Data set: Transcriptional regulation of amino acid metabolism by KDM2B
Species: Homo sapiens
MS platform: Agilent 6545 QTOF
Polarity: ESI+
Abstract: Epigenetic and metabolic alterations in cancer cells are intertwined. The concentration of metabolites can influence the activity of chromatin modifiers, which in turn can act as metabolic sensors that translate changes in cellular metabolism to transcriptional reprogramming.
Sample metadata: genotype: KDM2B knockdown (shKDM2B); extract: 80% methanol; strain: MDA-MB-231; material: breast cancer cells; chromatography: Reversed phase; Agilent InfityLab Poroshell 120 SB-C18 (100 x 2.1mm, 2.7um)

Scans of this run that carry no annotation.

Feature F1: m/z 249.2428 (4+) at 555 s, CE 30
71.4372; 5% / 140.1440; 100% / 141.1468; 11% / 161.0967; 6% / 204.1373; 6% /
302.2798; 10% / 358.3433; 16% / 358.8445; 9% / 464.4176; 22% / 465.4252; 5% /
490.4365; 5% / 576.5485; 15% / 577.5439; 4% / 603.5608; 7%

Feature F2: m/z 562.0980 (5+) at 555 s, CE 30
266.1638; 64% / 310.1149; 52% / 336.1290; 62% / 354.1403; 67% / 482.2378; 54% /
530.4875; 97% / 584.0619; 52% / 589.6576; 57% / 609.3254; 53% / 613.0082; 60% /
613.3395; 100% / 662.5968; 53% / 816.0704; 58% / 983.4964; 53%

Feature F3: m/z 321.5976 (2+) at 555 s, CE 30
76.0225; 10% / 91.0550; 16% / 98.0607; 8% / 114.0379; 26% / 160.0428; 100% /
162.0217; 13% / 179.0493; 17% / 217.0635; 16% / 218.0584; 29% / 220.0423; 7% /
233.0582; 16% / 290.0948; 9% / 308.0894; 8% / 336.0999; 16%

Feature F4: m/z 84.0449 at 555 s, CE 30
53.0394; 1% / 55.0552; 19% / 56.0503; 21% / 71.9525; 1% / 84.0454; 100%

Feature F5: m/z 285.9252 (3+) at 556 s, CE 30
140.1440; 100% / 141.1471; 9% / 302.7547; 4% / 352.2460; 3% / 358.8193; 11% /
359.3170; 4% / 465.3685; 21% / 466.3696; 5% / 577.4935; 19% / 578.4955; 7% /
603.5059; 4% / 604.5043; 4%

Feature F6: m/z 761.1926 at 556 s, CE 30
130.0495; 21% / 145.0613; 8% / 160.0430; 12% / 176.0714; 17% / 177.0327; 31% /
217.0636; 16% / 231.0444; 42% / 235.0222; 21% / 295.0738; 14% / 297.0889; 10% /
298.0528; 100% / 352.0637; 8% / 473.1197; 10% / 527.1215; 13%

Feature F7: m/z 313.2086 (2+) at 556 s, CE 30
58.0659; 8% / 73.0290; 8% / 80.0550; 18% / 86.0970; 24% / 87.0451; 6% /
89.0604; 100% / 91.0551; 6% / 102.0678; 15% / 124.0809; 13% / 133.0864; 73% /
140.1441; 6% / 146.0941; 6% / 155.0986; 5% / 177.1133; 15%

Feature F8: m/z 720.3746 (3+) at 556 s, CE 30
221.1270; 14% / 242.1130; 16% / 311.1218; 100% / 312.1297; 14% / 313.1520; 28% /
589.8309; 22% / 710.3920; 25% / 710.8941; 23% / 745.9166; 21% / 746.3986; 15% /
1150.6665; 34% / 1151.6715; 18% / 1178.6729; 62% / 1179.6729; 38%

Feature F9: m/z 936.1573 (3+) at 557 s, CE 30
266.1595; 73% / 292.1065; 50% / 310.1144; 50% / 336.1281; 68% / 354.1400; 100% /
482.2355; 71% / 859.7805; 53% / 963.4974; 53% / 1048.5317; 58% / 1066.5160; 48% /
1098.0901; 62% / 1098.5920; 69% / 1163.1376; 55% / 1163.6138; 75%

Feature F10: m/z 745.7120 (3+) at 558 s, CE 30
201.0874; 47% / 272.0889; 57% / 290.0988; 60% / 295.1307; 100% / 385.1370; 52% /
403.1400; 63% / 516.2377; 43% / 879.4598; 33% / 914.4851; 34% / 935.9977; 42% /
957.0137; 38% / 971.0086; 43% / 971.5242; 56% / 1198.6526; 35%

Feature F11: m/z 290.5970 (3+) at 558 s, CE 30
70.9483; 4% / 140.1441; 100% / 141.1473; 8% / 169.0849; 6% / 195.1015; 4% /
213.1116; 4% / 227.1280; 4% / 255.1237; 5% / 365.8248; 7% / 366.3230; 4% /
461.3682; 10% / 479.3782; 6% / 573.4991; 13% / 591.5117; 13%

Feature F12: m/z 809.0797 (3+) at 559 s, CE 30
199.1808; 66% / 212.1031; 66% / 216.0963; 42% / 231.1112; 37% / 276.1340; 100% /
277.1141; 82% / 294.1433; 46% / 303.1388; 38% / 313.1516; 42% / 474.3216; 38% /
804.4768; 35% / 917.5616; 62% / 918.5641; 42% / 1561.8667; 39%

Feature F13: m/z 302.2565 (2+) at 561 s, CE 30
57.0709; 5% / 58.0660; 100% / 140.1440; 60% / 141.1468; 8% / 209.6490; 6% /
265.7110; 8% / 302.2547; 13% / 325.2325; 14% / 351.2507; 4% / 352.2455; 6% /
464.3707; 65% / 465.3767; 13% / 490.3868; 8%

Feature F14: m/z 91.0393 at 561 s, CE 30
58.0345; 9% / 59.0309; 44% / 65.0395; 6% / 70.0662; 12% / 72.0817; 100% /
73.0467; 22% / 77.0416; 18%

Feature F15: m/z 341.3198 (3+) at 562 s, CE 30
71.4274; 6% / 135.0803; 13% / 140.1440; 100% / 141.1470; 8% / 160.0430; 8% /
385.8424; 10% / 386.3460; 6% / 631.5431; 23% / 632.5515; 10% / 743.6674; 17% /
744.6673; 10% / 745.6705; 6% / 770.6736; 9% / 771.6892; 6%

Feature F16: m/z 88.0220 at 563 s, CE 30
56.0503; 5% / 60.0818; 3% / 69.0708; 7% / 70.0662; 100% / 72.9988; 11%

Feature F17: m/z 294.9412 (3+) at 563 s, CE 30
140.1439; 100% / 141.1470; 10% / 218.8669; 8% / 236.8781; 26% / 250.8942; 25% /
254.8879; 25% / 268.9028; 26% / 281.9140; 10% / 316.2802; 8% / 372.3408; 9% /
492.4102; 24% / 493.4187; 10% / 604.5344; 20% / 605.5515; 8%

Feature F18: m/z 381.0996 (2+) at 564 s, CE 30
70.4202; 8% / 114.0378; 13% / 130.0509; 9% / 160.0429; 100% / 174.0588; 14% /
176.0716; 8% / 177.0333; 13% / 217.0641; 20% / 220.0423; 7% / 231.0446; 9% /
235.0224; 7% / 245.0585; 22% / 263.0693; 6% / 298.0526; 17%

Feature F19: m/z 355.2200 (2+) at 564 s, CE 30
89.0605; 46% / 128.0530; 17% / 130.0493; 23% / 133.0864; 24% / 160.0428; 37% /
161.0468; 24% / 162.0389; 66% / 174.0591; 48% / 175.0613; 35% / 176.0531; 78% /
177.1008; 18% / 261.0211; 100% / 310.1299; 17% / 311.1262; 42%

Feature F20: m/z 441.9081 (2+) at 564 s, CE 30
84.0813; 3% / 140.1440; 100% / 141.1470; 7% / 385.8495; 4% / 386.3460; 3% /
441.9092; 5% / 492.4124; 12% / 493.4167; 3% / 604.5323; 7% / 631.5458; 26% /
632.5592; 9% / 743.6716; 31% / 744.6699; 12% / 770.6736; 5%

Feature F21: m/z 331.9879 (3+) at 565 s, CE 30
98.9845; 9% / 140.1440; 100% / 141.1472; 9% / 253.1294; 7% / 371.8517; 11% /
372.3482; 5% / 427.9160; 13% / 428.4130; 7% / 603.5498; 18% / 604.5630; 7% /
715.6737; 21% / 716.6909; 8% / 741.7009; 4% / 742.6908; 5%

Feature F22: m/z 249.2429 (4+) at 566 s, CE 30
140.1440; 100% / 141.1470; 8% / 161.0967; 11% / 204.1401; 6% / 302.2786; 12% /
351.3006; 4% / 358.3436; 19% / 358.8453; 9% / 464.4191; 19% / 465.4252; 6% /
490.4365; 7% / 576.5460; 16% / 577.5439; 7% / 603.5608; 7%

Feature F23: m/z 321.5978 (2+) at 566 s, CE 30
76.0224; 11% / 91.0551; 13% / 114.0379; 27% / 160.0428; 100% / 161.0463; 6% /
162.0216; 11% / 176.0716; 6% / 179.0490; 15% / 217.0634; 14% / 218.0582; 23% /
220.0418; 8% / 233.0593; 21% / 290.0955; 8% / 336.0988; 12%

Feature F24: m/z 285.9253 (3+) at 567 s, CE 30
140.1439; 100% / 141.1470; 9% / 358.8195; 5% / 359.3164; 3% / 463.3856; 6% /
465.3668; 12% / 466.3695; 5% / 575.5088; 4% / 577.4930; 13% / 578.4913; 6% /
604.5042; 4%

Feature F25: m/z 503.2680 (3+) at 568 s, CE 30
110.0716; 100% / 120.0812; 22% / 129.1023; 55% / 141.7133; 11% / 168.5586; 13% /
217.0667; 10% / 237.1346; 37% / 251.1512; 12% / 269.1620; 56% / 636.3863; 12% /
1191.5603; 16%

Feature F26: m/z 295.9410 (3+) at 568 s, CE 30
140.1440; 100% / 141.1471; 11% / 236.8781; 4% / 254.8891; 4% / 364.8378; 9% /
445.3778; 5% / 463.3850; 5% / 477.4037; 8% / 492.4110; 6% / 557.5094; 5% /
575.5101; 5% / 589.5244; 10% / 590.5273; 4% / 604.5336; 4%

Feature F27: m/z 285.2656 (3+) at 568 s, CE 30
140.1440; 100% / 141.1469; 7% / 357.8268; 6% / 358.3300; 4% / 358.8195; 4% /
445.3753; 6% / 463.3862; 7% / 465.3672; 5% / 557.5060; 6% / 575.5095; 10% /
577.4879; 6%

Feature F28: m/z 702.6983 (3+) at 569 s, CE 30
166.0856; 100% / 201.0877; 38% / 237.1242; 32% / 242.1518; 26% / 272.0883; 50% /
290.0991; 56% / 385.1372; 36% / 403.1386; 24% / 864.4620; 28% / 993.5202; 22% /
997.5292; 23% / 1235.6595; 33% / 1363.7252; 30% / 1364.7183; 21%

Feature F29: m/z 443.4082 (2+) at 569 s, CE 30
140.1440; 100% / 141.1470; 9% / 443.4103; 3% / 575.5111; 4% / 584.5200; 5% /
602.5232; 9% / 696.6321; 9% / 714.6589; 13% / 715.6569; 6% / 746.6834; 6%

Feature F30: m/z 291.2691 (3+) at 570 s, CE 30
70.3497; 6% / 140.1438; 100% / 141.1470; 11% / 174.0593; 5% / 357.8288; 5% /
366.3297; 3% / 366.8356; 4% / 445.3751; 8% / 463.3835; 9% / 557.5015; 8% /
575.5121; 11% / 576.5184; 4% / 591.5091; 3%

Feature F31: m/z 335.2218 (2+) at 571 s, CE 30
70.0662; 7% / 73.0289; 7% / 80.0551; 16% / 87.0451; 8% / 89.0605; 100% /
102.0681; 26% / 116.0710; 8% / 124.0811; 12% / 133.0865; 71% / 146.0941; 9% /
155.0978; 8% / 177.1133; 18% / 217.0637; 44% / 220.0426; 18%

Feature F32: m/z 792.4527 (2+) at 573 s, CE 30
143.1174; 53% / 171.1132; 46% / 203.1396; 41% / 212.1034; 100% / 313.1516; 45% /
594.3986; 36% / 647.3674; 36% / 723.4492; 38% / 794.4854; 71% / 795.4854; 35% /
893.5492; 89% / 894.5426; 43% / 980.5779; 43% / 1081.6373; 34%

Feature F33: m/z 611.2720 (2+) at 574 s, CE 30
86.0969; 100% / 110.0717; 17% / 143.1190; 14% / 171.1129; 29% / 228.1343; 48% /
253.0937; 13% / 299.1726; 12% / 313.2263; 12% / 356.1017; 9% / 505.2037; 19% /
558.1802; 8% / 608.2154; 11% / 679.2426; 8% / 881.3182; 9%

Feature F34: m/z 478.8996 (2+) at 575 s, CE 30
71.0863; 6% / 85.1018; 5% / 140.1439; 100% / 141.1470; 7% / 149.0232; 5% /
383.8517; 9% / 439.9159; 8% / 440.4152; 6% / 584.5042; 8% / 627.5604; 12% /
696.6323; 13% / 697.6405; 4% / 739.6803; 14% / 740.6746; 4%

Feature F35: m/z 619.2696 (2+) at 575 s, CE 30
86.0970; 100% / 97.7346; 7% / 110.0719; 10% / 143.1169; 16% / 166.0871; 7% /
171.1127; 23% / 228.1340; 31% / 253.0952; 6% / 313.2252; 8% / 505.2041; 11% /
679.2426; 9% / 833.3206; 6% / 897.3150; 6% / 1060.4288; 8%

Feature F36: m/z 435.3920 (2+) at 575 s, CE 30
140.1440; 100% / 141.1473; 8% / 435.3920; 3% / 479.3792; 9% / 591.5113; 6% /
618.5175; 17% / 619.5234; 6% / 730.6484; 21% / 731.6423; 10%

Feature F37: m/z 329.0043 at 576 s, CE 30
58.0660; 8% / 98.9845; 100% / 123.0804; 3% / 140.1441; 6% / 169.0871; 4% /
174.9928; 7% / 176.9904; 4%

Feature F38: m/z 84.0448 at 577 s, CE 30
53.0394; 1% / 55.0552; 22% / 56.0503; 20% / 70.0573; 3% / 84.0454; 100%

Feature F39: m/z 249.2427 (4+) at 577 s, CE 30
71.2628; 7% / 140.1439; 100% / 141.1470; 6% / 159.9682; 5% / 161.0967; 11% /
204.1373; 9% / 245.7182; 5% / 302.2797; 8% / 302.7838; 6% / 358.3427; 16% /
358.8453; 6% / 464.4204; 21% / 576.5447; 13% / 603.5608; 5%

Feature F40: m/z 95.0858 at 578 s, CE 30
55.0552; 17% / 67.0553; 73% / 93.0708; 11% / 95.0863; 100%

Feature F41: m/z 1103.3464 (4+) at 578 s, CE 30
1219.1881; 66% / 1219.7052; 100% / 1220.1886; 76% / 1220.6721; 28% / 1317.2405; 25% /
1317.7705; 45% / 1318.2657; 48% / 1318.7515; 19% / 1436.7988; 23% / 1437.3005; 31% /
1437.8110; 27% / 1438.2941; 18% / 1535.4271; 23% / 1535.8405; 29%

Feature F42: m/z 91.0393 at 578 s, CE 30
54.8940; 4% / 58.0345; 5% / 59.0309; 59% / 65.0395; 8% / 70.0662; 7% /
72.0818; 100% / 73.0461; 36% / 77.0411; 21% / 81.9016; 5%

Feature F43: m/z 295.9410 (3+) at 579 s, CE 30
140.1440; 100% / 141.1470; 8% / 236.8779; 4% / 268.9035; 4% / 364.8392; 7% /
365.3357; 4% / 445.3753; 5% / 463.3869; 5% / 477.4064; 8% / 478.4070; 4% /
557.5087; 5% / 575.5107; 5% / 589.5252; 11% / 590.5267; 4%

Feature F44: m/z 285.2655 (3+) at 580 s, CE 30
71.1699; 5% / 123.0817; 4% / 140.1438; 100% / 141.1470; 8% / 357.8269; 11% /
358.3365; 3% / 445.3744; 7% / 463.3843; 10% / 464.4174; 4% / 557.5054; 6% /
575.5089; 7%

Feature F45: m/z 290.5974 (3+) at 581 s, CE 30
140.1440; 100% / 141.1469; 9% / 309.7622; 4% / 340.2468; 4% / 365.8242; 8% /
366.2634; 4% / 479.3791; 27% / 480.3857; 7% / 591.5110; 22% / 592.5086; 8% /
618.5185; 6%

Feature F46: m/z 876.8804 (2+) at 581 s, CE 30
129.1018; 51% / 175.1077; 98% / 227.0665; 54% / 232.1276; 29% / 284.0882; 33% /
289.1510; 41% / 353.1123; 32% / 454.1941; 100% / 468.1416; 31% / 714.3449; 47% /
797.3681; 38% / 1217.4890; 28% / 1232.5803; 61% / 1233.6027; 37%

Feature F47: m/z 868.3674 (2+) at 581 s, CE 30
120.0799; 25% / 129.1026; 30% / 175.1073; 76% / 199.0716; 29% / 227.0661; 54% /
231.0979; 24% / 289.1493; 30% / 353.1123; 27% / 357.1428; 28% / 454.1933; 100% /
686.3495; 28% / 714.3428; 31% / 797.3801; 32% / 1232.5795; 41%

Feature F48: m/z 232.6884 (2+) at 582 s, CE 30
57.0709; 83% / 58.0659; 24% / 69.8282; 31% / 137.0964; 17% / 155.1060; 21% /
169.1225; 21% / 174.1290; 31% / 176.6266; 100% / 177.1285; 37% / 201.1118; 17% /
213.1087; 18% / 335.2192; 20% / 352.2445; 74% / 353.2509; 21%

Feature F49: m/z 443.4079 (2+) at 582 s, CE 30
140.1440; 100% / 141.1470; 8% / 152.0572; 5% / 575.5089; 5% / 584.5175; 5% /
602.5214; 8% / 696.6298; 9% / 697.6405; 4% / 714.6589; 13% / 715.6509; 6% /
745.6705; 3% / 746.6564; 6%

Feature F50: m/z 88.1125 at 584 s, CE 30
56.0504; 5% / 60.0818; 3% / 69.0707; 4% / 70.0657; 100% / 72.0817; 4% /
72.9988; 11%

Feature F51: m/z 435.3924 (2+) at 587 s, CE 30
71.0863; 4% / 85.1018; 3% / 117.0737; 4% / 140.1438; 100% / 141.1470; 8% /
301.2952; 4% / 357.3542; 4% / 479.3789; 8% / 591.5142; 6% / 618.5187; 19% /
619.5233; 4% / 730.6475; 20% / 731.6454; 9%

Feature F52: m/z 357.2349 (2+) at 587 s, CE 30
58.0660; 5% / 73.0290; 7% / 80.0550; 11% / 86.0969; 8% / 87.0449; 7% /
89.0604; 100% / 102.0678; 20% / 124.0808; 12% / 133.0863; 72% / 146.0942; 7% /
155.0982; 9% / 177.1130; 20% / 199.1804; 11% / 263.0180; 8%

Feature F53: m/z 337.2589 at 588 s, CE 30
292.2010; 100% / 293.2033; 9%

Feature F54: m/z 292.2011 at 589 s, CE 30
57.0709; 2% / 58.0659; 1% / 125.0714; 1% / 126.0548; 1% / 140.1440; 1% /
208.1457; 1% / 209.1286; 13% / 210.1333; 1% / 218.1290; 5% / 274.1909; 2% /
292.2009; 100%

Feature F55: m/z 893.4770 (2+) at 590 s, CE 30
185.1648; 47% / 213.1592; 30% / 270.1068; 65% / 389.1841; 64% / 417.1722; 30% /
1123.6470; 100% / 1124.6447; 48% / 1145.6150; 69% / 1146.6027; 31% / 1151.6677; 76% /
1152.6726; 36% / 1420.7639; 41% / 1539.8540; 30% / 1540.8245; 29%

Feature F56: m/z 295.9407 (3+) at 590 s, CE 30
133.0647; 12% / 140.1440; 100% / 141.1470; 12% / 218.8675; 7% / 226.8912; 6% /
236.8789; 23% / 250.8947; 15% / 254.8876; 24% / 268.9036; 22% / 269.9054; 6% /
281.9119; 7% / 364.8380; 7% / 477.4034; 7% / 589.5220; 8%

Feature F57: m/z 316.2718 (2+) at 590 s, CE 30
57.0709; 7% / 58.0659; 100% / 140.1441; 66% / 141.1472; 5% / 223.6647; 5% /
241.1399; 7% / 279.7295; 9% / 316.2719; 11% / 353.2654; 10% / 380.2765; 24% /
381.2762; 4% / 492.4032; 48% / 493.4094; 14% / 518.4189; 5%

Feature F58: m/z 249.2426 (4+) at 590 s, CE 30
70.4040; 13% / 123.1166; 6% / 140.1440; 100% / 141.1470; 13% / 161.0967; 13% /
204.1373; 10% / 302.2797; 15% / 358.3429; 14% / 464.4192; 27% / 490.4365; 6% /
493.3544; 6% / 576.5447; 11% / 577.5439; 7% / 603.5608; 5%

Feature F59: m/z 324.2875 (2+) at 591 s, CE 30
57.0709; 6% / 58.0659; 100% / 140.1439; 84% / 141.1470; 6% / 278.7380; 4% /
292.2013; 15% / 293.2078; 4% / 315.2860; 5% / 351.2899; 9% / 378.2993; 4% /
476.4065; 29% / 477.4159; 8% / 490.4268; 39% / 491.4295; 9%

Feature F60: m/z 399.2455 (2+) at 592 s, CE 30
58.0660; 18% / 69.0344; 25% / 69.5646; 23% / 87.0443; 23% / 89.0605; 100% /
99.0443; 14% / 111.0448; 13% / 122.0649; 9% / 129.0551; 9% / 133.0865; 57% /
140.1441; 17% / 155.0716; 11% / 166.0912; 9% / 177.1133; 14%

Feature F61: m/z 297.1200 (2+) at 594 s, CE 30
58.0660; 100% / 86.0607; 30% / 133.0647; 20% / 140.1438; 59% / 141.1471; 11% /
165.5464; 14% / 174.5526; 25% / 182.5868; 16% / 187.5603; 37% / 209.5742; 24% /
231.5885; 12% / 233.0697; 17% / 277.0990; 13% / 321.1215; 13%

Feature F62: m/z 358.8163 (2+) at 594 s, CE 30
57.0709; 40% / 58.0660; 64% / 140.1440; 100% / 141.1473; 9% / 264.0229; 4% /
302.7538; 3% / 326.2298; 8% / 438.3536; 5% / 465.3682; 23% / 466.3731; 6% /
577.4942; 12% / 578.4929; 5% / 604.5047; 16% / 605.5129; 7%

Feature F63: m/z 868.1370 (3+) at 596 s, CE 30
186.1239; 28% / 195.0755; 27% / 230.1148; 93% / 242.1515; 39% / 243.1340; 28% /
341.1464; 66% / 358.1684; 68% / 472.2391; 100% / 769.4371; 26% / 906.4813; 31% /
1005.5626; 36% / 1104.6351; 50% / 1105.5994; 36% / 1576.8503; 34%

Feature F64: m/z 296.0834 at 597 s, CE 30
58.0661; 15% / 140.1437; 9% / 237.0340; 9% / 278.0728; 100% / 279.0793; 5% /
296.0861; 55%

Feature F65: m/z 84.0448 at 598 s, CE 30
53.0394; 1% / 55.0552; 25% / 56.0503; 22% / 56.9659; 1% / 84.0454; 100%

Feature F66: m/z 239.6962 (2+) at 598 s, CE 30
57.0709; 67% / 58.0659; 31% / 89.0604; 14% / 105.0338; 7% / 140.1439; 29% /
163.0751; 15% / 174.6291; 7% / 181.0867; 8% / 183.6346; 100% / 184.1361; 19% /
227.1245; 16% / 349.2370; 14% / 366.2630; 60% / 367.2625; 14%

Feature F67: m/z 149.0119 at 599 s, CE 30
84.9604; 100% / 105.9350; 27% / 106.9924; 18% / 111.0233; 21%

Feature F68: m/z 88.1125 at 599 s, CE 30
56.0502; 4% / 69.0707; 4% / 70.0657; 100% / 72.0817; 4% / 72.9988; 11%

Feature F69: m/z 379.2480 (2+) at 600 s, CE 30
58.0661; 13% / 70.3810; 6% / 73.0289; 7% / 80.0551; 16% / 87.0443; 7% /
89.0605; 100% / 102.0680; 23% / 124.0810; 9% / 133.0865; 64% / 140.1440; 12% /
146.0941; 6% / 155.0983; 10% / 177.1131; 22% / 221.1391; 4%

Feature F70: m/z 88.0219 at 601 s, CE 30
56.0503; 5% / 69.0708; 9% / 70.0657; 100% / 72.9987; 11%

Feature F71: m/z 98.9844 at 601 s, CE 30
55.0188; 1% / 56.0506; 1% / 58.0659; 1% / 70.0657; 1% / 71.0499; 1% /
80.9739; 1% / 83.0862; 1% / 98.9845; 100%

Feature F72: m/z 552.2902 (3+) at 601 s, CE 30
120.0806; 100% / 121.0834; 8% / 129.1030; 17% / 209.1403; 8% / 233.1644; 35% /
237.1341; 19% / 251.1511; 10% / 269.1626; 51% / 365.2282; 8% / 625.3853; 9% /
800.3163; 8% / 899.3834; 8% / 931.4247; 10% / 1027.4824; 8%

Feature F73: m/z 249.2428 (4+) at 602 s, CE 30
70.5695; 15% / 95.0863; 7% / 140.1440; 100% / 141.1470; 11% / 161.0967; 14% /
204.1401; 12% / 224.0240; 10% / 302.2797; 9% / 302.7838; 8% / 358.3429; 15% /
358.8453; 10% / 464.4181; 20% / 492.4203; 7% / 576.5447; 15%

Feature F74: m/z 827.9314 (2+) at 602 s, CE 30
120.0800; 21% / 129.1029; 82% / 233.1641; 29% / 237.1343; 26% / 251.1512; 21% /
269.1625; 100% / 488.3213; 23% / 625.3853; 17% / 800.3378; 15% / 899.3835; 24% /
931.4247; 13% / 1167.5475; 18% / 1287.6272; 12% / 1386.6930; 14%

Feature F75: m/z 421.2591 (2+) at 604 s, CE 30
69.0341; 19% / 70.7967; 10% / 71.0863; 64% / 72.0893; 15% / 85.1018; 29% /
86.1053; 10% / 87.0444; 28% / 89.0605; 100% / 99.0443; 16% / 133.0865; 58% /
140.1440; 44% / 149.0232; 47% / 150.0272; 23% / 177.1133; 10%

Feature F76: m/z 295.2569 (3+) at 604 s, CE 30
69.8348; 8% / 140.1439; 100% / 141.1470; 6% / 218.8675; 6% / 236.8781; 20% /
250.8942; 21% / 254.8875; 15% / 268.9026; 19% / 278.0727; 4% / 281.9152; 7% /
372.8185; 6% / 431.3632; 10% / 543.4804; 5% / 569.4663; 10%

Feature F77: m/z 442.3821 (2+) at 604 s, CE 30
140.1441; 100% / 141.1471; 11% / 442.3853; 6% / 632.4924; 7% / 682.6131; 4% /
708.6063; 20% / 709.6066; 6% / 744.6316; 14% / 745.6319; 5%

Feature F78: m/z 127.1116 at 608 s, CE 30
55.0552; 41% / 67.0552; 57% / 71.0499; 26% / 81.0707; 61% / 82.0657; 76% /
84.0813; 28% / 85.0519; 32% / 100.0760; 63% / 109.1014; 100% / 113.0203; 40%

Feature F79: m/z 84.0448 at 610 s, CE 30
53.0394; 1% / 55.0552; 28% / 56.0503; 22% / 56.9655; 1% / 84.0454; 100%

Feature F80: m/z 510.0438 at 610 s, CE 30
186.9794; 15% / 192.0111; 17% / 217.0425; 17% / 222.9808; 35% / 240.9907; 72% /
243.0226; 13% / 254.9715; 25% / 260.0250; 36% / 271.0149; 11% / 284.0613; 78% /
285.0667; 39% / 289.0290; 100% / 300.9582; 16% / 307.0356; 22%

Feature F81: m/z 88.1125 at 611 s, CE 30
56.0502; 4% / 70.0657; 100% / 72.0817; 5% / 72.9987; 12%

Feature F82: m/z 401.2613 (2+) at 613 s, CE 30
58.0659; 6% / 71.7209; 4% / 73.0290; 6% / 80.0549; 15% / 87.0451; 8% /
89.0604; 100% / 102.0680; 14% / 124.0810; 16% / 133.0864; 72% / 140.1441; 7% /
146.0941; 5% / 155.0986; 4% / 177.1130; 22% / 199.1249; 5%

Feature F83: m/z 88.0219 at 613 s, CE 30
56.0503; 6% / 60.0818; 3% / 69.0708; 8% / 70.0657; 100% / 72.9988; 11%

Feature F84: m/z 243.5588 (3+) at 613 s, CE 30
57.0709; 81% / 58.0660; 91% / 74.0971; 5% / 123.0804; 8% / 140.1438; 100% /
141.1471; 13% / 169.0850; 6% / 183.1026; 5% / 306.2411; 8% / 308.7727; 11% /
338.2668; 8% / 477.4035; 26% / 478.4041; 5% / 479.3782; 12%

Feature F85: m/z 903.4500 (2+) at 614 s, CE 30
129.1030; 100% / 197.1647; 8% / 242.1512; 14% / 337.2242; 20% / 355.2359; 15% /
1277.6069; 44% / 1278.6019; 26% / 1364.6323; 19% / 1365.6318; 15% / 1451.6780; 56% /
1452.6738; 42% / 1453.6648; 12% / 1564.7488; 18% / 1565.7194; 14%

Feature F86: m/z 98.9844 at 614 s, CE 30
55.0552; 1% / 58.0294; 1% / 70.0662; 1% / 71.0499; 1% / 72.0452; 1% /
81.0340; 1% / 83.0862; 1% / 98.9845; 100%

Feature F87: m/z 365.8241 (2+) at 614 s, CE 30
57.0709; 41% / 58.0660; 62% / 70.2825; 4% / 140.1439; 100% / 141.1468; 6% /
340.2475; 6% / 452.3735; 3% / 479.3792; 24% / 480.3897; 6% / 591.5118; 14% /
592.5063; 4% / 618.5162; 14% / 619.5233; 4%

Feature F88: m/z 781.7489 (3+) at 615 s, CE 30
203.1395; 57% / 293.1133; 89% / 313.1516; 43% / 710.3959; 61% / 745.9021; 45% /
818.9303; 47% / 859.4498; 54% / 859.9519; 48% / 868.4504; 94% / 868.9689; 69% /
1150.6677; 42% / 1178.6743; 100% / 1179.6732; 81% / 1180.6731; 44%

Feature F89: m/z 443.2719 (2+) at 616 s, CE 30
69.0343; 16% / 87.0449; 26% / 88.0763; 6% / 89.0604; 100% / 99.0443; 14% /
111.0444; 12% / 122.0649; 8% / 131.0697; 7% / 133.0862; 63% / 140.1439; 57% /
144.0787; 6% / 152.0572; 6% / 155.0712; 14% / 177.1110; 12%

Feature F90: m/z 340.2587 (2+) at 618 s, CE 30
57.0709; 5% / 58.0659; 9% / 69.9934; 7% / 113.1081; 5% / 114.0921; 100% /
140.1438; 10% / 209.1658; 10% / 228.1602; 9% / 322.2480; 12% / 435.3307; 9% /
436.3220; 11% / 453.3435; 8% / 548.4167; 7% / 566.4279; 13%

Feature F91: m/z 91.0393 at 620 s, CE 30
58.0345; 10% / 59.0309; 62% / 70.0657; 10% / 72.0818; 100% / 73.0462; 34% /
77.0411; 28% / 89.0047; 4%
